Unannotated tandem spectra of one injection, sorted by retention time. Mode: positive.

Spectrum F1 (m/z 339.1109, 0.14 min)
105.0335	11
163.0765	4
215.0223	4
260.9153	3
267.9182	3
269.9151	5
290.8994	3
292.8981	3
295.9183	4
299.9020	3
308.9103	5
310.9138	3
337.1050	100
339.1118	5

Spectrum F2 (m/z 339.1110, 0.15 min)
105.0344	9
163.0759	11
197.0108	3
251.9097	4
258.9599	6
260.9189	3
269.9172	3
290.8966	4
291.8951	3
295.9212	4
296.9278	3
308.9094	5
326.9124	4
337.1058	100

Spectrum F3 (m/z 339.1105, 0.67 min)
105.0337	12
258.9615	3
269.9240	3
277.9060	4
290.8971	6
291.8990	4
296.9158	4
298.8916	3
299.9047	3
308.9034	4
312.9264	3
313.9265	4
337.1043	100
339.1149	4

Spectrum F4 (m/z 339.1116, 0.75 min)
105.0336	18
163.0754	8
179.0036	3
215.0229	3
258.9582	4
277.9102	5
290.8967	5
295.9177	4
299.9093	3
308.9089	9
310.9117	3
331.2180	3
337.1053	100
339.1114	4

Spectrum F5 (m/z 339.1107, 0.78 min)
105.0331	13
163.0753	8
215.0151	3
258.9605	4
269.9183	5
270.9225	3
272.8847	3
290.8971	7
299.8979	4
308.9064	10
310.9000	3
314.9236	3
337.1061	100
339.1080	5

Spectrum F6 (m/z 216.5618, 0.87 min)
77.0398	10
105.0354	69
117.0034	9
158.9272	8
160.9928	18
179.0028	31
180.0063	9
194.9488	12
197.0132	62
198.0142	11
198.9300	9
198.9972	18
200.9470	9
215.0226	100

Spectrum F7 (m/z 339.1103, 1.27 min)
105.0342	15
163.0761	11
277.9100	4
289.9096	3
290.8938	5
294.9195	4
295.9187	5
296.9200	3
299.9059	6
308.9077	9
313.9270	5
314.9259	3
337.1044	100
339.1107	5

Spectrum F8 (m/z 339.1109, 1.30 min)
105.0342	7
163.0763	10
197.0143	3
269.9206	3
270.9178	5
290.8980	7
294.9162	3
295.9150	3
296.9191	4
297.9037	3
308.9016	4
313.9268	5
314.8815	3
337.1056	100

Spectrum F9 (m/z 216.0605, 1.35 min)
77.0413	17
84.9595	13
95.0507	20
105.0365	88
112.9244	7
117.0015	12
134.9455	7
158.9286	8
160.9908	30
176.9417	8
179.0007	52
194.9482	13
197.0117	100
198.9953	16

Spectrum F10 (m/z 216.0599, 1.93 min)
77.0415	16
84.9601	15
95.0501	29
105.0344	87
117.0013	19
160.9916	36
176.9361	11
179.0020	88
184.0041	12
194.9439	31
197.0133	100
198.9307	22
198.9945	16
209.9527	11

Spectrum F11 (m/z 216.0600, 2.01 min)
77.0414	6
84.9604	18
95.0472	12
105.0343	75
117.0035	8
158.9282	6
160.9913	17
174.9861	8
179.0020	48
194.9488	13
197.0125	100
198.9279	10
198.9933	10
200.9467	26

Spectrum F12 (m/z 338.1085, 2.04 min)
105.0362	12
160.9899	9
215.0233	21
258.9630	9
269.9198	11
276.9075	31
290.8968	19
294.9185	83
295.9182	8
296.9160	10
308.9070	27
312.9306	40
314.9256	10
338.1076	100

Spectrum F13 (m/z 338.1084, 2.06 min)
197.0142	10
215.0241	13
258.9661	13
269.9193	21
276.9064	37
290.9021	27
294.9205	81
295.9193	13
307.8979	10
308.9097	25
309.9103	9
312.9280	77
314.9275	11
338.1068	100

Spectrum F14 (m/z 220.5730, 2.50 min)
77.0415	7
84.9618	9
95.0494	18
105.0339	70
152.9523	8
156.9762	8
160.9921	24
170.9659	7
174.9843	13
179.0024	45
197.0138	52
198.0103	6
215.0235	100
216.0218	6

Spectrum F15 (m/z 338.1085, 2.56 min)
197.0130	12
215.0228	26
269.9215	15
270.9229	14
276.9083	30
277.9070	9
290.8960	16
294.9177	100
296.9136	18
300.9081	10
308.9097	20
312.9283	65
314.9232	14
338.1065	97

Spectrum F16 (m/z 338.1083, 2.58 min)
105.0349	12
197.0097	13
215.0249	17
230.9306	11
258.8997	14
276.9090	40
294.9175	100
295.9143	21
308.9059	27
310.9113	11
312.9302	68
317.9358	14
338.1094	90

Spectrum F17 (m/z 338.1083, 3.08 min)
215.0238	27
258.9622	13
270.9178	11
272.8895	11
276.9078	34
294.9202	85
295.9212	11
296.9184	12
308.9062	27
312.9273	76
317.9318	10
338.1087	100

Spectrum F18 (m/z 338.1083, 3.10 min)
179.0004	13
215.0193	16
242.9330	10
276.9059	29
277.9047	11
290.8942	22
294.9201	100
295.9173	15
296.9146	17
308.9048	28
312.9280	71
314.9270	14
317.9371	12
338.1072	69

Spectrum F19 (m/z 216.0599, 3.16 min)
77.0405	10
84.9624	16
95.0508	8
105.0350	100
130.9347	7
158.9317	10
160.9910	28
174.0036	7
179.0018	71
191.9418	7
197.0116	93
198.9300	9
198.9954	8
200.9477	8

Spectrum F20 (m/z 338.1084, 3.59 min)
179.0029	12
215.0221	20
269.9209	13
276.9084	18
290.8976	16
294.9191	100
295.9154	23
299.9045	24
301.8996	12
308.9113	24
310.9067	18
312.9260	67
314.9305	12
338.1101	80

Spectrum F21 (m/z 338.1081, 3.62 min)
160.9919	16
179.0023	17
215.0228	15
252.9101	11
276.9117	24
290.8988	14
294.9175	100
295.9211	33
296.9173	16
299.8985	12
308.9068	26
312.9288	77
314.9263	12
338.1078	92

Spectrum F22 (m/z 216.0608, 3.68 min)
77.0404	19
95.0511	19
105.0351	100
117.0019	14
160.9904	39
174.9859	13
179.0014	46
184.0009	7
194.9511	12
197.0140	97
200.9449	8
202.9552	8

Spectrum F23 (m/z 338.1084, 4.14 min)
197.0112	9
215.0234	13
276.9110	26
290.8956	16
294.9177	70
295.9133	15
296.9092	13
308.9054	15
312.9279	36
314.9218	14
338.1075	100

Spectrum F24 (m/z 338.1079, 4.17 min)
105.0355	16
198.9968	14
215.0234	22
269.9176	15
276.9064	20
290.8956	19
294.9177	77
296.9143	13
308.9057	29
312.9287	46
317.9324	11
338.1071	100

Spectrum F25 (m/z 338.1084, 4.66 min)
272.8850	12
290.8964	13
294.9176	67
295.9194	13
308.9066	18
312.9293	30
313.9327	13
314.9341	11
317.9418	11
338.1076	100

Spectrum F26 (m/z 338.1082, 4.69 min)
215.0237	39
258.9586	17
276.9070	20
290.8983	19
294.9180	69
296.9166	20
308.9015	22
312.9295	63
314.9365	17
338.1084	100

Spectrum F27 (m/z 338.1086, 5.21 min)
276.9086	15
290.9030	14
294.9173	42
308.9057	10
312.9283	32
314.9219	10
338.1097	100

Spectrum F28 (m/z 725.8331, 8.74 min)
365.1344	6
706.1553	9
706.4833	7
725.8327	100

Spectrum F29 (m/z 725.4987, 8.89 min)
186.1214	2
371.2379	2
409.2714	3
467.3007	2
525.3549	3
706.4871	2
707.4842	2
725.4990	100

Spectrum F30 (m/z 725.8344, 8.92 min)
380.7443	2
389.2588	2
409.2681	2
438.2931	2
447.3000	2
496.3358	3
496.8342	2
550.7808	2
621.4345	2
679.4598	2
706.1567	2
725.8342	100

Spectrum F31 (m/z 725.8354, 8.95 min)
371.2417	2
389.2499	1
390.8549	2
467.3135	2
496.3395	2
525.3395	1
525.8564	1
550.7972	1
563.3788	1
618.7680	1
706.1536	2
706.4860	2
706.8280	2
725.8336	100

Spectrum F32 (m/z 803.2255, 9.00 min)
186.1277	4
467.3048	5
496.3271	8
795.5686	4
803.2236	100

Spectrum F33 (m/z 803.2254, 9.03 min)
409.2689	3
438.2865	3
447.2845	3
467.3068	3
783.8792	3
803.2225	100

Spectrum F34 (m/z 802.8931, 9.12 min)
226.9497	4
244.1660	3
438.2923	3
447.2835	4
467.3098	4
496.3301	5
525.3492	3
641.4387	5
737.5041	3
802.8873	100

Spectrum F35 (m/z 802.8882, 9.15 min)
244.1638	3
380.2173	3
409.7727	3
438.2881	4
438.7856	3
467.3133	5
679.4539	3
783.5471	3
783.8706	3
802.8892	100

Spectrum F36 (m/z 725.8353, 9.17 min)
117.0914	1
186.1234	1
380.2483	1
380.7429	1
389.2545	1
409.2695	2
438.2942	2
447.2959	1
467.3089	1
496.3345	2
505.3386	1
525.3517	2
679.4698	1
725.8328	100

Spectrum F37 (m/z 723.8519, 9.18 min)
117.0926	38
157.1215	35
186.1246	58
313.1952	47
380.2452	100
389.2497	59
409.2624	38
447.2927	46
467.3153	54
496.3332	86
505.3361	36
525.3562	68
525.8499	47
679.4654	35

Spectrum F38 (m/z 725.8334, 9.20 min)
117.0920	1
157.1244	1
337.1072	2
380.2512	2
389.2537	1
409.2651	1
438.2873	3
447.2914	2
496.3346	1
505.3394	1
525.3545	1
554.8707	1
679.4601	2
725.8341	100

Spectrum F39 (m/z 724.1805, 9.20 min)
117.0923	61
337.1046	100
389.2501	46
409.2707	44
409.7686	65
438.2857	46
438.7918	49
447.2893	55
467.3074	78
467.8130	72
496.3342	67
496.8296	44
563.3785	52
679.4645	77

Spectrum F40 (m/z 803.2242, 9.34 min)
99.0812	1
186.1226	1
380.2490	1
438.2914	2
438.7962	2
447.2869	1
496.3261	2
496.8323	2
525.3539	2
583.3873	2
612.4102	1
612.9235	2
795.5441	1
803.2238	100

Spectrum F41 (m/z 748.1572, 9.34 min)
184.0754	3
226.9538	6
725.4456	6
725.5013	78
725.8344	100
726.1701	66
726.4994	47
726.8354	14
731.1675	4
744.4991	3
744.8533	8
745.1895	7
745.5094	5
745.8536	3

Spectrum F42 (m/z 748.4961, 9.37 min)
216.9243	4
226.9494	5
725.4998	96
725.8358	100
726.1691	80
726.5042	34
726.8433	18
744.8517	7
745.1800	9
745.5222	5

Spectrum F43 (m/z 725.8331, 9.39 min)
380.2431	1
409.2687	2
438.2886	2
438.7906	1
447.2919	1
467.3092	1
496.3317	2
496.8308	1
525.3477	1
554.3779	1
563.3751	1
621.4131	1
679.4579	1
725.8346	100

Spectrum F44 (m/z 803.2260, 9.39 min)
186.1255	2
226.9536	1
380.2452	3
409.2692	3
438.2895	2
438.7922	1
467.3156	1
496.3330	2
496.8331	1
525.3516	3
612.4119	1
679.4678	2
795.5410	1
803.2234	100

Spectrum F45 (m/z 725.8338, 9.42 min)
186.1250	1
380.2475	1
389.2526	1
409.2702	1
438.2925	1
447.2967	1
467.3108	1
467.8126	1
496.3354	1
496.8282	1
505.3301	1
525.3558	1
554.3699	1
725.8336	100

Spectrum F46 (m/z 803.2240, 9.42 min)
117.0910	1
175.1342	1
226.9537	1
409.2676	1
438.2868	3
447.2876	1
467.3138	2
496.3276	2
525.3445	2
554.3724	2
583.3981	2
612.4146	1
795.5413	2
803.2239	100

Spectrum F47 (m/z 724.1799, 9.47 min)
351.2249	58
380.2495	100
389.2538	61
409.2648	86
438.2864	88
447.2977	72
467.3146	82
496.3316	99
496.8360	52
505.3356	50
554.3748	60
563.3832	47
621.4139	46
679.4642	53

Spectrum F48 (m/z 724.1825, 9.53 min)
175.1340	33
380.2485	70
389.2465	70
409.2664	73
438.2893	58
438.7966	44
447.2939	42
467.3115	100
496.3333	72
496.8372	32
505.3386	38
525.3536	48
525.8477	37
554.3782	59

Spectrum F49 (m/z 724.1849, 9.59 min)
380.2453	50
380.7509	52
389.2514	53
409.2657	81
438.2883	100
447.2983	58
467.3110	90
496.3302	65
496.8363	47
505.3311	71
525.3520	66
554.3703	43
621.4134	60
679.4626	68

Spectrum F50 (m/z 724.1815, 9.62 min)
380.2474	65
389.2498	61
409.2652	87
438.2863	95
438.7919	53
447.2914	81
467.3088	100
467.8092	47
496.3292	80
505.3342	50
525.3494	85
554.3719	50
621.4160	52
679.4565	46

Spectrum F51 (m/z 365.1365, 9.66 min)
90.9774	100
158.9648	46
184.8906	5
226.9522	19
243.1001	6
300.8816	4
365.1375	61

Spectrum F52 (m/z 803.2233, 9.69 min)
226.9542	1
351.2236	1
438.2859	1
467.3078	2
467.8143	1
496.3268	1
496.8286	1
505.3393	1
525.3510	1
554.3755	1
554.8779	1
679.4671	1
795.5402	1
803.2225	100

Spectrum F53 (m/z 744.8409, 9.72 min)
158.9629	5
226.9537	9
265.9630	6
678.6053	13
679.6077	6
725.2351	4
725.4980	94
725.8346	100
726.1688	67
726.4441	3
726.5014	26
726.8336	10
727.1743	3
744.8471	64

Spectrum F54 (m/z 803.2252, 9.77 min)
175.1335	1
226.9506	2
409.2710	1
438.2852	2
467.3108	1
496.3344	2
496.8374	2
525.3501	1
525.8467	1
554.3697	1
554.8775	1
679.4666	1
737.5054	1
803.2236	100

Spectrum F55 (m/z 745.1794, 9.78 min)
226.9497	6
265.9609	5
678.6052	11
679.6007	5
680.6013	2
725.5001	84
725.8347	93
725.9839	3
726.1670	59
726.2559	2
726.4995	18
726.8326	10
727.1685	4
745.1838	100

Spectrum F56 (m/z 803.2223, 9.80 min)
226.9527	2
380.2475	1
409.2631	1
438.2869	2
447.2928	1
467.3109	1
467.8111	1
496.3288	1
525.3521	2
525.8586	1
554.3679	1
583.3860	1
612.4121	1
803.2236	100

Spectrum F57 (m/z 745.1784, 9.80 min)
226.9520	5
678.6025	9
679.5995	4
725.2356	3
725.3901	3
725.4975	64
725.5809	3
725.7491	3
725.8344	67
726.1675	43
726.5032	23
726.8390	3
727.1801	3
745.1824	100

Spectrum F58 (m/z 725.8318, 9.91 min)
158.9642	1
380.2460	1
380.7540	1
389.2481	1
409.2683	1
438.2862	1
467.3077	1
496.3273	2
525.3448	1
554.3663	1
583.3917	1
679.4590	1
680.4724	1
725.8340	100

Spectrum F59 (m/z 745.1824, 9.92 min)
226.9526	2
265.9652	2
380.2507	2
409.2736	1
438.2867	2
467.3058	2
496.3329	2
678.5938	2
725.4987	18
725.8331	19
726.1667	8
726.5034	5
726.8343	2
745.1812	100

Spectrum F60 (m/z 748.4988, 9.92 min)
226.9529	2
725.4991	15
725.8317	14
726.1663	11
726.5025	6
744.8452	68
745.1811	100
745.4212	2
745.5150	77
745.8486	41
746.1838	16
746.5187	5

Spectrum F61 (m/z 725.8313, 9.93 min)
117.0925	1
226.9515	1
320.8634	1
380.2429	1
389.2492	1
409.2750	1
438.7878	1
447.2913	1
467.3067	1
467.8148	1
496.3309	1
525.3505	1
679.4689	1
725.8336	100

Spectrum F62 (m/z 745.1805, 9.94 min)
226.9503	3
265.9624	3
409.2726	2
467.3162	2
467.8107	2
496.3211	1
678.6031	1
679.4523	1
725.4988	13
725.8328	14
726.1675	8
726.4991	4
726.8366	1
745.1801	100

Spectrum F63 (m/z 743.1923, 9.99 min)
226.9523	53
265.9632	29
389.2529	23
438.2888	22
496.3300	20
525.3489	26
525.8622	20
725.5011	77
725.8344	100
726.1675	32
739.5036	30
739.7410	49
740.0040	20
740.2341	22

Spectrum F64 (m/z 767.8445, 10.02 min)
158.9646	15
226.9512	43
294.9384	6
362.9263	11
430.9126	6
725.5071	7
744.1699	5
744.8472	94
745.1817	100
745.5159	65
745.8500	43
746.1911	12
746.5118	6
750.5090	5

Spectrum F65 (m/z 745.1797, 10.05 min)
226.9518	1
265.9596	1
389.2480	1
438.2841	1
438.7908	1
467.3130	1
496.3284	1
525.3516	1
583.4005	1
725.4977	3
725.8342	3
726.1680	3
726.5060	1
745.1802	100

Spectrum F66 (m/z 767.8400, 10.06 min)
158.9633	6
226.9516	42
362.9243	10
430.9088	6
725.8278	5
744.1719	5
744.8466	78
745.0980	4
745.1808	100
745.4328	3
745.5161	59
745.8506	40
746.1826	11
746.5137	4

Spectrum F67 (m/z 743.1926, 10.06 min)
226.9509	99
265.9626	100
409.2701	83
467.3103	55
467.8055	57
496.8331	83
679.4604	55
725.4913	87
725.8317	68
737.5118	53
739.5040	83
739.7488	62
739.9921	79
740.2480	95

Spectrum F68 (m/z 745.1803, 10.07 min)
265.9619	1
389.2528	1
409.2683	1
438.2922	1
447.2892	1
467.3123	1
496.3333	2
496.8359	1
554.3740	1
583.3914	1
725.5004	2
725.8287	2
737.5019	1
745.1802	100

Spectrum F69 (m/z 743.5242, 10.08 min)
226.9514	84
265.9615	58
380.2455	44
389.2524	42
438.7857	42
467.3063	100
496.3250	48
525.3572	49
725.4962	46
725.8344	77
726.1728	47
740.0020	48
740.2541	48
740.4990	60

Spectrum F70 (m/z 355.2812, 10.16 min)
80.9494	14
90.9770	14
158.9625	10
353.2678	4
355.2812	100

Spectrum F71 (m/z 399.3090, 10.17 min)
129.9868	12
399.3091	100

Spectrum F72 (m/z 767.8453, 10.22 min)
158.9625	4
226.9519	18
362.9257	7
430.9092	3
744.7517	2
744.8450	85
745.1806	100
745.5154	68
745.8461	31
746.1823	14
746.5165	5
750.7505	2
764.1901	3
764.5277	3

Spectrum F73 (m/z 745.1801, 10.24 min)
117.0917	1
409.2656	1
438.2892	1
438.7905	1
447.2938	1
467.3073	1
467.8138	1
496.3318	1
496.8284	1
525.3489	1
554.3713	1
679.4561	1
737.5054	1
745.1801	100

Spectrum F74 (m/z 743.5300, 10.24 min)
226.9497	50
265.9633	43
380.2440	50
409.2642	59
438.2905	92
447.2904	41
467.3089	100
467.8121	35
496.3304	94
525.3510	45
737.5059	50
739.7549	35
739.9935	51
740.2545	60

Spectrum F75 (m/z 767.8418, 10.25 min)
158.9657	4
226.9518	20
362.9257	5
430.9155	2
744.8464	77
745.1802	100
745.5151	58
745.8494	36
746.1847	17
746.5190	6
746.8522	2
764.5273	5
764.8583	5
765.5233	2

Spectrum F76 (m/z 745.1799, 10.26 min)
157.1046	1
226.9512	1
380.2473	1
409.2649	1
438.2896	1
447.2946	1
467.3107	1
496.3307	1
505.3368	1
525.3512	1
621.4171	1
679.4625	1
737.5029	1
745.1807	100

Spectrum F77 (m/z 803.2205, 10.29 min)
117.0921	1
158.9655	2
226.9517	6
409.2666	1
467.3077	1
525.3483	1
525.8547	1
679.4550	1
744.8469	7
745.1815	9
745.5169	6
745.8504	3
746.1900	2
803.2234	100

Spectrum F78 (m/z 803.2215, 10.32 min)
158.9647	2
216.9231	1
226.9524	5
265.9665	1
409.2705	1
438.2849	1
438.7959	1
467.3082	2
525.3553	1
744.8466	6
745.1791	8
745.5151	6
745.8449	3
803.2239	100

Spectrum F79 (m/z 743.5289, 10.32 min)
226.9523	100
380.2477	58
409.2680	65
438.2917	76
467.3097	90
467.8150	54
496.3289	62
505.3357	53
525.3519	66
554.3692	52
737.5042	64
739.7564	54
740.0008	71
740.2468	61

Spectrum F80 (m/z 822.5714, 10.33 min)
158.9648	4
216.9239	4
226.9517	9
744.8527	5
745.1909	5
745.5269	5
802.8886	40
803.2220	45
803.5569	36
803.8984	10
804.2272	5
820.0530	5
820.5589	6
822.5715	100

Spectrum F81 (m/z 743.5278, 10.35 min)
226.9522	70
265.9655	62
380.2444	54
409.2679	48
438.2866	65
447.2941	47
467.3113	76
496.3324	100
525.3547	69
621.4161	44
737.5010	46
739.7443	75
739.9933	55
740.2590	84

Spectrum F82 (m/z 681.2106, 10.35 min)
135.0031	5
158.9634	6
163.0368	4
216.9236	9
226.9522	13
337.1056	48
338.1100	10
341.0594	4
365.1376	100
366.1377	20
678.6835	4
679.4557	11
681.2114	66

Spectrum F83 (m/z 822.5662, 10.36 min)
216.9216	4
226.9516	9
744.8575	4
745.1818	5
745.5216	5
802.8936	33
803.2200	40
803.5602	27
803.8903	14
804.2188	5
820.0459	4
820.3130	3
820.5438	4
822.5713	100

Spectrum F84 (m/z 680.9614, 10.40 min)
158.9654	6
216.9223	11
226.9506	10
262.2523	5
270.9785	4
280.2710	3
337.1053	48
338.1102	10
365.1359	100
366.1402	18
677.4619	5
678.4548	3
680.9587	32

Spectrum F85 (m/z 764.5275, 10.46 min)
158.9637	2
216.9221	5
226.9522	11
744.8468	76
745.1809	100
745.5146	50
745.8477	20
746.1831	8
746.5131	3
761.5067	2
761.7619	4
762.0134	3
762.5146	2
764.5264	25

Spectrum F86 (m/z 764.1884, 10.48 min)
158.9646	5
216.9224	5
226.9515	13
744.8458	80
745.1819	100
745.5137	61
745.8515	30
746.1808	10
750.5117	3
761.5149	4
761.7581	3
762.0164	8
762.2584	2
764.1929	35

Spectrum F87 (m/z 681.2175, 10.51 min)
90.9769	4
135.0027	6
158.9625	13
216.9238	8
226.9496	12
243.9451	4
337.1062	45
338.1149	4
365.1368	100
366.1400	18
664.6302	5
678.4509	4
679.4545	12
681.2134	63

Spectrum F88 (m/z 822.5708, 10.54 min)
216.9223	2
226.9518	7
243.9397	2
409.2681	2
583.3979	2
744.8530	2
745.1824	2
745.5135	2
802.8860	9
803.2236	7
803.5672	4
804.5717	2
820.5536	1
822.5687	100

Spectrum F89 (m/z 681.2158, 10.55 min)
90.9787	7
135.0035	5
158.9655	5
216.9228	4
218.9171	4
226.9520	19
262.2572	4
280.2644	6
337.1051	68
338.1085	11
365.1369	100
366.1383	29
679.4552	15
681.2122	67

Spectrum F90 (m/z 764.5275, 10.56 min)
158.9645	4
216.9245	5
226.9512	15
744.8464	69
745.1808	70
745.5157	43
745.8492	17
746.1834	9
751.0078	3
761.5077	4
761.7625	3
762.0149	5
762.5336	2
764.5284	100

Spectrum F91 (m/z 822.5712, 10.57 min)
186.1241	1
226.9537	4
265.9605	2
438.2910	1
525.3495	2
554.3745	1
745.1764	1
764.5370	1
802.8942	6
803.2266	5
803.5524	5
803.8930	3
804.2322	1
822.5703	100

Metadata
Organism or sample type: Homo sapiens
Acquired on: impact
Method: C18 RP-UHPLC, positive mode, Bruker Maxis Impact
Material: Urine
Project: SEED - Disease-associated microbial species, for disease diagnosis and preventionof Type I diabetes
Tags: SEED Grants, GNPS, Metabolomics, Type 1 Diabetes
